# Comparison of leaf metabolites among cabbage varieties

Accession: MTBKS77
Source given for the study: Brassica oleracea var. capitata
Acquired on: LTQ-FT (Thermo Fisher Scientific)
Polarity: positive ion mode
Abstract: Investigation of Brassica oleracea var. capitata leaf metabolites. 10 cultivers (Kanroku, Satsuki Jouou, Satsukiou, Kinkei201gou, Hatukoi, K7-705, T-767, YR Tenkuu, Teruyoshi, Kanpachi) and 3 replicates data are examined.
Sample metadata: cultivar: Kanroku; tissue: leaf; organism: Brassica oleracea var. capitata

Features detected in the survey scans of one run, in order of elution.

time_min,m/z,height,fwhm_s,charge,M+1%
17.08,246.123,5.3e5,10,1,12
17.08,246.122,1.3e5,10,1,18
17.08,246.119,7.7e4,10,1,16
17.11,246.124,4.9e5,7,1,13
17.11,205.096,2.6e5,9,1,8
17.11,857.247,2.4e5,9,1,39
17.11,205.094,1.9e5,13,1,11
17.14,653.158,2.3e5,13,1,28
17.14,670.184,9.7e4,12,1,28
17.22,449.068,5.4e4,8,-,-
17.25,466.095,3.9e5,12,1,17
17.25,369.111,3.1e5,12,1,17
17.25,817.173,6.3e4,8,-,-
17.25,369.108,5.6e4,13,-,-
17.28,483.121,1.6e5,12,1,22
17.31,236.184,6.0e4,62,-,-
17.50,379.038,5.4e4,35,-,-
17.56,566.207,1.7e5,9,1,27
17.59,235.180,2.6e5,171,-,-
17.66,702.296,6.0e4,10,-,-
17.69,290.150,1.1e5,9,-,-
17.90,235.180,2.6e5,17,-,-
17.99,236.184,5.6e4,23,-,-
18.16,380.032,1.2e5,312,1,18
18.19,379.038,6.2e4,59,-,-
18.21,386.050,1.3e5,9,1,10
18.31,377.041,7.1e4,220,-,-
18.34,339.107,3.3e5,12,1,24
18.36,355.102,1.3e5,12,1,18
18.36,339.104,7.4e4,13,-,-
18.46,318.155,2.1e6,10,1,2
18.46,319.159,4.2e5,10,1,9
18.46,318.149,3.9e5,10,1,25
18.46,318.153,3.8e5,10,1,25
18.46,319.152,9.4e4,10,-,-
18.49,319.159,4.3e5,8,1,9
18.53,235.180,2.8e5,47,1,13
18.53,406.164,6.4e4,27,1,13
18.55,373.113,6.6e4,9,-,-
18.58,700.281,1.3e5,6,1,31
